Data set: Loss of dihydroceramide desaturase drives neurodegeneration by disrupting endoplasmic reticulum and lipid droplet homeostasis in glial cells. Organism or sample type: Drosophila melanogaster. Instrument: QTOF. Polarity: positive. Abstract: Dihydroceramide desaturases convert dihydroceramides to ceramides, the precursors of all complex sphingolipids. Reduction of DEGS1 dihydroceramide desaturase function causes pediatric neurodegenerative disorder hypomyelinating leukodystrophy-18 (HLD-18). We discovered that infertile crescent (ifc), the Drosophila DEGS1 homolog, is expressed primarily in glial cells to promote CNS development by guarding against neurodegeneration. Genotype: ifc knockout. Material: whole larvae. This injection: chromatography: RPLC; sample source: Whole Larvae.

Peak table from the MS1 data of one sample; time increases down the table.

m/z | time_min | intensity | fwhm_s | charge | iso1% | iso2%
132.138 | 19.26 | 1.3e3 | 51 | - | - | -
732.585 | 19.27 | 1.3e3 | 6 | 1 | 51 | -
696.614 | 19.31 | 1.7e3 | 5 | - | - | -
647.465 | 19.32 | 6.8e3 | 6 | 1 | 47 | 21
710.628 | 19.34 | 2.4e3 | 6 | - | - | -
596.597 | 19.35 | 3.7e3 | 11 | 1 | 47 | -
140.143 | 19.36 | 1.5e3 | 20 | - | - | -
288.922 | 19.37 | 2.3e3 | 163 | - | - | -
230.064 | 19.38 | 1.3e3 | 33 | - | - | -
673.481 | 19.39 | 2.2e3 | 7 | 1 | 54 | -
657.507 | 19.40 | 3.1e3 | 7 | 1 | 65 | -
652.551 | 19.41 | 4.5e3 | 7 | 1 | 47 | -
90.977 | 19.42 | 2.8e3 | 261 | - | - | -
591.496 | 19.47 | 4.1e3 | 7 | - | - | -
607.470 | 19.48 | 2.0e3 | 5 | - | - | -
769.595 | 19.49 | 1.4e3 | 11 | - | - | -
774.600 | 19.50 | 2.6e3 | 6 | - | - | -
592.499 | 19.50 | 1.4e3 | 6 | - | - | -
577.519 | 19.57 | 1.9e3 | 6 | - | - | -
211.194 | 19.57 | 1.2e3 | 59 | - | - | -
684.202 | 19.58 | 5.5e3 | 5 | 1 | 69 | 55
660.503 | 19.63 | 1.9e3 | 6 | - | - | -
638.574 | 19.64 | 3.3e3 | 6 | 1 | 54 | -
643.527 | 19.64 | 7.1e3 | 6 | 1 | 39 | -
659.500 | 19.65 | 4.1e3 | 6 | - | - | -
679.431 | 19.69 | 2.2e3 | 6 | 1 | 54 | -
439.214 | 19.74 | 1.3e3 | 100 | - | - | -
158.964 | 19.74 | 1.4e3 | 146 | - | - | -
123.086 | 19.79 | 1.7e3 | 3 | - | - | -
745.595 | 20.01 | 1.6e3 | 11 | 1 | 64 | -
114.091 | 20.03 | 1.3e3 | 6 | - | - | -
628.551 | 20.08 | 2.0e3 | 9 | - | - | -
633.507 | 20.09 | 1.3e3 | 26 | - | - | -
123.090 | 20.11 | 2.1e3 | 32 | - | - | -
771.611 | 20.11 | 1.6e3 | 11 | - | - | -
766.653 | 20.13 | 1.3e3 | 13 | 1 | 56 | -
615.580 | 20.13 | 3.6e3 | 7 | 1 | 38 | -
109.075 | 20.13 | 1.4e3 | 17 | - | - | -
593.598 | 20.14 | 7.7e3 | 6 | 1 | 44 | -
680.702 | 20.15 | 4.0e3 | 8 | 1 | 64 | 24
